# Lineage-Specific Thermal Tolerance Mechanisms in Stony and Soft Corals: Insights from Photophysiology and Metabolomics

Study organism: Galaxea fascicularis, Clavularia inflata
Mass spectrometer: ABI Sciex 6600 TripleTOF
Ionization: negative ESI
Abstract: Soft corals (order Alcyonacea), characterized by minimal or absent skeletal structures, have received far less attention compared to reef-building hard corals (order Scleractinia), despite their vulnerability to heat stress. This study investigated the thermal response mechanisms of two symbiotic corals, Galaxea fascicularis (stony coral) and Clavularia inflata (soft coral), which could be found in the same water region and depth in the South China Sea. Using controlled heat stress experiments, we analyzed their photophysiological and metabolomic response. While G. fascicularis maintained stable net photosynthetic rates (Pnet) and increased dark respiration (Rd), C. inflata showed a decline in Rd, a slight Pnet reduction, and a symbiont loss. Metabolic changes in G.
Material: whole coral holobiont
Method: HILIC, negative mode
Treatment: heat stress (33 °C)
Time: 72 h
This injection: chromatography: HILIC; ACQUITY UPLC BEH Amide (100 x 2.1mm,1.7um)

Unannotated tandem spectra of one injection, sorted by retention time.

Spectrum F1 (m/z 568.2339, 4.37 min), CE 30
{"ms2": [[217.0004,100.0]]}

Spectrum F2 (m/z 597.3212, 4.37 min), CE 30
{"ms2": [[258.1436,11.2],[482.2562,3.1],[595.4288,3.9],[597.3229,100.0]]}

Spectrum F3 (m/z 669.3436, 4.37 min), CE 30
{"ms2": [[201.0225,100.0]]}

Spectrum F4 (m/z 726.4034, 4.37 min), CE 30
{"ms2": [[141.0164,100.0],[258.1012,13.9]]}

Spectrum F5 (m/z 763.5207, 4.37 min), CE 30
{"ms2": [[60.9924,7.3],[176.0897,31.2],[177.0955,6.0],[178.0706,100.0],[293.1649,6.4],[294.1794,5.6],[295.1578,7.3]]}

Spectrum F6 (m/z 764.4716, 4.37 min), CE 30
{"ms2": [[60.9933,16.3],[176.0917,31.3],[177.1006,21.8],[178.0737,100.0],[178.0955,12.1],[179.0712,59.5],[295.1424,31.2]]}

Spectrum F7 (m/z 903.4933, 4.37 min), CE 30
{"ms2": [[201.0254,62.5],[318.1017,100.0],[435.1851,12.5]]}

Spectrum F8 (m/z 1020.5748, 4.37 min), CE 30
{"ms2": [[201.0226,21.4],[201.0290,5.0],[318.1036,100.0],[435.1770,16.7],[552.2559,46.0],[669.3237,13.8]]}

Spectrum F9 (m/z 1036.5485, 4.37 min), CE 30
{"ms2": [[216.9988,73.4],[334.0759,26.2],[451.1708,37.5],[568.2122,31.6],[568.2444,100.0],[568.2734,10.5]]}

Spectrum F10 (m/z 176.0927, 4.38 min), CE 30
{"ms2": [[59.0150,100.0]]}

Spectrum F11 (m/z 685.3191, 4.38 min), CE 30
{"ms2": [[217.0014,100.0]]}

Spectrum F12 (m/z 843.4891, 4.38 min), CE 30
{"ms2": [[141.0160,100.0],[258.0898,64.7],[374.9660,22.3],[374.9917,16.7]]}

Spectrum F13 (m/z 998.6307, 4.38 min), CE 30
{"ms2": [[177.0987,18.4],[178.0708,75.1],[293.1652,13.5],[295.1493,54.3],[296.1524,20.4],[412.2225,20.1],[528.3259,31.8],[529.3002,100.0],[530.3120,77.3],[647.3857,30.2]]}

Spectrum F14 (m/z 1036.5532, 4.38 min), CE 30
{"ms2": [[217.0047,78.9],[334.0815,100.0],[451.1608,37.9],[568.2238,19.8],[568.2465,68.1],[685.2885,24.9],[685.3178,12.5]]}

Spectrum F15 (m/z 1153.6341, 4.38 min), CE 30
{"ms2": [[217.0118,15.1],[334.0716,25.5],[451.1450,7.9],[568.2390,62.0],[568.2697,13.3],[685.3110,72.9],[685.3343,77.8],[802.3987,100.0]]}

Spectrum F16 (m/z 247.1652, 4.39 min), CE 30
{"ms2": [[130.0873,100.0]]}

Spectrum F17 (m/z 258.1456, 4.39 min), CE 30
{"ms2": [[59.0150,100.0],[130.0914,38.2]]}

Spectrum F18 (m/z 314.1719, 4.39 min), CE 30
{"ms2": [[114.0511,100.0]]}

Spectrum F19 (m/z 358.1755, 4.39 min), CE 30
{"ms2": [[243.1133,100.0]]}

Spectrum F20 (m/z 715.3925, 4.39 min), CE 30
{"ms2": [[130.0863,7.2],[715.3923,100.0]]}

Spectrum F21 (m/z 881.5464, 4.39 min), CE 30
{"ms2": [[60.9953,4.9],[176.0925,45.6],[178.0719,100.0],[178.0947,25.0],[179.0757,10.4],[295.1459,10.7],[296.1521,21.5],[529.3281,64.6]]}

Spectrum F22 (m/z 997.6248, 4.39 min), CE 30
{"ms2": [[176.0961,39.0],[178.0722,100.0],[293.1832,8.9],[294.1752,26.7],[295.1470,69.8],[295.1740,13.4],[412.2361,43.9],[527.3177,15.9],[529.3002,97.5],[646.3917,66.0]]}

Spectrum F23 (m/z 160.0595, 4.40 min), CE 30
{"ms2": [[59.0169,100.0]]}

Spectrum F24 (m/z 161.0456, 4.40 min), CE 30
{"ms2": [[57.0367,100.0],[59.0180,31.3]]}

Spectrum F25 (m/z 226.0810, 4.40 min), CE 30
{"ms2": [[84.0464,5.7],[127.0482,10.5],[130.0869,100.0],[145.0652,5.6]]}

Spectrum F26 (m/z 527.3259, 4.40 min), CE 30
{"ms2": [[59.0147,44.4],[176.0919,100.0]]}

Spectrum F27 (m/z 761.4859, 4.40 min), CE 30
{"ms2": [[176.0907,100.0],[293.1758,9.4]]}

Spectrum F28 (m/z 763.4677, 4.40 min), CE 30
{"ms2": [[60.9926,7.6],[176.0931,14.2],[178.0712,100.0],[295.1525,15.0]]}

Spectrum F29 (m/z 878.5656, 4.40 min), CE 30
{"ms2": [[176.0912,100.0],[293.1685,55.3],[410.2572,7.0],[527.3242,7.6]]}

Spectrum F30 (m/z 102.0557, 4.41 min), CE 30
{"ms2": [[42.0005,100.0]]}

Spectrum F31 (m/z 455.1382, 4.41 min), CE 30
{"ms2": [[111.0137,100.0],[130.0906,27.1]]}

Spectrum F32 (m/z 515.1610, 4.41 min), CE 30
{"ms2": [[101.0228,13.9],[111.0105,13.6],[129.0210,64.1],[171.0291,18.0],[193.0779,16.7],[261.0593,16.7],[279.0710,18.7],[323.1040,9.3],[455.1211,25.7],[455.1370,100.0]]}

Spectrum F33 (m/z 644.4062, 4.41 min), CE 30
{"ms2": [[59.0146,13.7],[176.0928,100.0]]}

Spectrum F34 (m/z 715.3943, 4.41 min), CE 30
{"ms2": [[715.3987,100.0]]}

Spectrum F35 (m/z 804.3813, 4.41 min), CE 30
{"ms2": [[174.9907,25.9],[292.0753,27.9],[391.1353,100.0],[508.2134,22.1]]}

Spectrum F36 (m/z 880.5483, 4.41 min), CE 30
{"ms2": [[60.9953,4.0],[176.0861,6.8],[177.0950,6.8],[178.0715,100.0],[295.1480,37.4],[295.1577,35.2],[529.3088,23.6]]}

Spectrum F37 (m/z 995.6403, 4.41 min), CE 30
{"ms2": [[176.0887,66.1],[293.1660,90.5],[293.1880,32.0],[410.2533,50.4],[527.3287,100.0]]}

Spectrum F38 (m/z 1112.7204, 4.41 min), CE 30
{"ms2": [[293.1772,22.5],[527.3177,22.6],[644.4025,100.0]]}

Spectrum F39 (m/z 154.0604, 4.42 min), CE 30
{"ms2": [[79.9610,97.0],[85.0060,100.0]]}

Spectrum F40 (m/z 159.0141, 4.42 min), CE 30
{"ms2": [[41.9987,30.5],[59.0144,100.0]]}

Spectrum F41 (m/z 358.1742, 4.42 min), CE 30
{"ms2": [[114.0519,43.3],[152.0607,100.0]]}

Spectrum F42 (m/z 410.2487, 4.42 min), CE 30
{"ms2": [[59.0148,100.0],[176.0861,55.1],[221.1448,24.7]]}

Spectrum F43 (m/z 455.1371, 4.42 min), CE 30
{"ms2": [[89.0225,12.3],[129.0182,100.0]]}

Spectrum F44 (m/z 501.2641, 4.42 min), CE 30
{"ms2": [[130.0871,25.8],[201.0284,42.8],[216.9953,100.0],[359.0062,42.9],[359.0267,42.9],[471.2464,16.4],[501.2593,25.3]]}

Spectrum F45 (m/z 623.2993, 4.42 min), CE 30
{"ms2": [[272.0956,38.7],[549.2764,11.0],[561.2516,100.0],[579.2688,16.9],[579.2917,11.3]]}

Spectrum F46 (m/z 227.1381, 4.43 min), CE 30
{"ms2": [[131.0781,31.6],[146.0620,100.0]]}

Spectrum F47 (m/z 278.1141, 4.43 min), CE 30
{"ms2": [[59.0161,16.5],[61.9906,16.9],[73.0322,55.1],[99.0501,35.6],[161.0426,100.0],[161.0543,18.2],[161.0675,18.2]]}

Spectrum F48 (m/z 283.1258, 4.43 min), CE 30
{"ms2": [[59.0136,100.0],[61.9887,40.1],[130.0913,16.9],[157.0312,20.6],[201.0227,51.2]]}

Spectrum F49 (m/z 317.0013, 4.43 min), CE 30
{"ms2": [[59.0161,65.4],[115.0261,56.7],[130.0851,20.1],[159.0116,100.0],[173.0112,42.5],[174.9883,23.3],[217.0002,73.5],[256.9842,18.8]]}

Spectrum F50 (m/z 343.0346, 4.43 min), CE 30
{"ms2": [[59.0137,39.9],[157.0326,10.8],[201.0251,100.0],[283.2645,7.2]]}

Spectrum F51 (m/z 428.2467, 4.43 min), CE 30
{"ms2": [[186.1244,100.0]]}

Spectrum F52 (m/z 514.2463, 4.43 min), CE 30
{"ms2": [[61.9889,4.7],[470.2245,100.0],[470.2371,32.3],[514.2537,77.6]]}

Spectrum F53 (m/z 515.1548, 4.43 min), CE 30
{"ms2": [[129.0190,40.9],[149.0493,5.5],[261.0565,11.0],[279.0673,29.3],[323.1028,20.3],[455.1357,100.0],[455.1646,7.2],[471.2363,7.4],[471.2611,30.7],[485.2723,12.5]]}

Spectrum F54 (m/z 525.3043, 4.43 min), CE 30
{"ms2": [[126.0212,43.9],[186.1219,100.0],[282.1850,49.2],[410.2349,59.4],[481.3066,21.4]]}

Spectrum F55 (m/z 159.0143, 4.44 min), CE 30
{"ms2": [[59.0147,100.0],[69.0319,4.5]]}

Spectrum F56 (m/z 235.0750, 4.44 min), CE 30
{"ms2": [[41.9997,13.5],[46.9969,100.0]]}

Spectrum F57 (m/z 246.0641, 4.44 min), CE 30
{"ms2": [[98.9736,39.2],[130.0873,11.2],[142.9666,100.0]]}

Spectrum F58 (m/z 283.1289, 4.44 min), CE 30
{"ms2": [[59.0144,100.0],[61.9880,86.4],[130.0903,7.9],[148.0737,10.5],[149.1077,8.4],[157.0385,17.3],[159.0892,18.5],[166.1084,6.7],[189.1068,41.5],[201.0249,19.6]]}

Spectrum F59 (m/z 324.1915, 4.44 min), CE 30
{"ms2": [[130.0825,19.7],[152.0583,64.0],[209.1271,62.5],[209.1371,100.0]]}

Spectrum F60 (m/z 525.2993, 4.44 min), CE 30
{"ms2": [[126.0190,82.3],[186.1256,100.0]]}

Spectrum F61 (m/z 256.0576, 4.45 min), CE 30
{"ms2": [[59.0170,100.0]]}

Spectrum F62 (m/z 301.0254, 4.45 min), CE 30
{"ms2": [[59.0135,36.6],[115.0230,26.0],[141.0011,13.1],[159.0144,100.0],[174.9881,11.7],[201.0279,37.6],[241.0014,25.7],[248.9897,7.0]]}

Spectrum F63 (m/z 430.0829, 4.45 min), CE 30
{"ms2": [[130.0858,47.5],[216.9984,21.2],[287.1682,9.7],[288.0721,100.0],[288.0964,4.9]]}

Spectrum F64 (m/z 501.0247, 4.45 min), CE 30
{"ms2": [[201.0197,21.4],[217.0020,100.0],[359.0126,19.1],[359.1402,9.5]]}

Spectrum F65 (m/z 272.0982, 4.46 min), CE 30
{"ms2": [[59.0157,9.7],[126.9872,4.1],[130.0864,100.0]]}

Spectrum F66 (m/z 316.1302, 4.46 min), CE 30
{"ms2": [[59.0147,100.0],[80.9649,23.4]]}

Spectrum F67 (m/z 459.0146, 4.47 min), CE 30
{"ms2": [[115.0515,30.8],[216.9977,67.8],[224.9918,60.4],[301.0237,39.9],[316.9930,71.7],[372.9669,100.0],[415.1625,46.9]]}

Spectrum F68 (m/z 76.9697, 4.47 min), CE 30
{"ms2": [[59.9690,75.6],[76.9696,100.0]]}

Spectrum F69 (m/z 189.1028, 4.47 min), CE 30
{"ms2": [[59.0148,100.0]]}

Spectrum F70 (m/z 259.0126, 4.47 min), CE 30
{"ms2": [[59.0180,17.3],[96.9585,100.0],[138.9663,73.1],[141.0092,53.6],[142.0518,13.5]]}

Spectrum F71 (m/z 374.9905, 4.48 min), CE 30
{"ms2": [[59.0154,22.1],[156.9810,6.1],[173.0124,15.6],[217.0039,100.0]]}

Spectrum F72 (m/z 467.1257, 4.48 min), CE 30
{"ms2": [[138.0541,21.8],[168.0648,100.0],[202.0571,39.5]]}

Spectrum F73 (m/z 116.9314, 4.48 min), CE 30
{"ms2": [[59.0186,15.9],[99.9266,100.0]]}

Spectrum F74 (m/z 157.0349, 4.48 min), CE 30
{"ms2": [[59.0149,100.0]]}

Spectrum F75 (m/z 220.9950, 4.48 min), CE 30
{"ms2": [[59.0144,100.0],[137.0318,4.9],[154.0608,5.2],[160.9722,44.0]]}

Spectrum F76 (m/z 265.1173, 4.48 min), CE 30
{"ms2": [[59.0161,19.1],[96.9608,100.0]]}

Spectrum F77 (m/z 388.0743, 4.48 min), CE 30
{"ms2": [[61.9873,29.5],[256.9765,100.0]]}

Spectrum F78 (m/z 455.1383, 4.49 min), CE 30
{"ms2": [[455.1946,100.0]]}

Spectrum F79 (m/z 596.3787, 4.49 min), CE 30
{"ms2": [[184.1073,13.5],[371.2474,19.2],[411.2726,10.1],[416.1025,12.2],[428.2715,8.3],[428.2860,24.8],[596.3832,100.0]]}

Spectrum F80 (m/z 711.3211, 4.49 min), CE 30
{"ms2": [[431.1812,6.3],[596.2525,27.3],[711.3139,100.0]]}

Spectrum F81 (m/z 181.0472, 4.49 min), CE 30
{"ms2": [[41.0158,65.9],[42.0000,100.0]]}

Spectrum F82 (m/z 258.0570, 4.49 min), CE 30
{"ms2": [[59.0148,73.1],[196.1431,100.0]]}

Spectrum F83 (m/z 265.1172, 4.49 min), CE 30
{"ms2": [[59.0134,7.8],[96.9581,100.0]]}

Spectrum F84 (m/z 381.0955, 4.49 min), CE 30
{"ms2": [[59.0151,41.2],[216.9992,12.2],[260.9598,100.0],[308.0681,72.4]]}

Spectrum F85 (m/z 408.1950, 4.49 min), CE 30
{"ms2": [[130.0896,11.4],[143.1167,8.5],[187.1075,100.0],[307.0955,10.7]]}

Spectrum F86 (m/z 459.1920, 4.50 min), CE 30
{"ms2": [[114.0557,33.2],[115.0553,20.0],[159.0149,58.8],[217.0147,36.7],[301.0141,21.6],[301.0311,43.2],[371.1893,36.0],[415.1560,88.8],[415.1733,38.0],[459.1937,100.0]]}

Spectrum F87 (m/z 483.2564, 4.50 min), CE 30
{"ms2": [[152.0680,95.5],[211.1086,100.0],[439.2233,90.1]]}

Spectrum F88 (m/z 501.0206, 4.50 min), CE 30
{"ms2": [[201.0239,43.3],[217.0016,100.0],[218.1605,10.0],[283.1242,57.1],[359.0130,51.5],[359.1399,90.0],[457.2239,43.6]]}

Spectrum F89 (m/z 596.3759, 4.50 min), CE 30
{"ms2": [[201.1210,5.0],[222.1551,7.0],[312.1889,20.8],[329.2221,10.7],[371.2636,9.1],[411.2699,47.8],[428.2802,12.2],[442.2891,12.4],[442.3142,7.4],[596.3801,100.0]]}

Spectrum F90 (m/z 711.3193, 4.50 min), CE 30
{"ms2": [[414.1383,5.1],[431.1834,6.2],[596.2641,3.6],[711.3266,100.0]]}

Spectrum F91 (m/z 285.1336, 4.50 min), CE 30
{"ms2": [[59.0134,36.0],[61.9880,100.0],[63.9904,8.8],[198.9988,62.3]]}

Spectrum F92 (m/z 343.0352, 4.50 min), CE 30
{"ms2": [[59.0141,100.0],[157.0365,35.7],[201.0228,94.4],[283.2632,11.6]]}

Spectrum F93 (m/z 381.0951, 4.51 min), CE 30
{"ms2": [[59.0141,39.9],[260.9568,100.0],[302.9603,34.5],[320.9791,26.6]]}

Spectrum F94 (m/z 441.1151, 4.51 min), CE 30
{"ms2": [[147.0940,13.3],[156.9782,12.2],[217.0043,100.0],[262.0619,31.5],[304.0764,12.7],[323.0919,59.1],[341.0028,13.5],[352.0554,41.1],[363.0869,9.3],[381.0873,42.8]]}

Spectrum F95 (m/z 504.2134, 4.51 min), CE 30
{"ms2": [[189.1027,68.1],[207.1151,10.7],[265.1103,20.2],[283.1276,100.0],[283.1551,12.5]]}

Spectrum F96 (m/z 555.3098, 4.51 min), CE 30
{"ms2": [[257.1611,1.0],[299.2056,9.1],[525.2928,7.1],[537.3075,8.6],[555.3127,100.0]]}

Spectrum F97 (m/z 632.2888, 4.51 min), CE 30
{"ms2": [[428.2878,24.2],[588.2605,17.0],[596.3822,100.0],[632.2794,23.5],[632.2966,53.0]]}

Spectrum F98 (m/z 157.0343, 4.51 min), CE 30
{"ms2": [[59.0144,100.0]]}

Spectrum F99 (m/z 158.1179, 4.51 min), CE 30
{"ms2": [[59.0148,69.7],[61.9910,100.0]]}

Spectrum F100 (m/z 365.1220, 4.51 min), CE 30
{"ms2": [[126.0173,100.0],[147.0950,37.0],[149.1168,9.3],[189.1048,63.0],[195.0736,7.1],[206.1036,21.9],[229.0867,7.7],[260.0768,24.6]]}
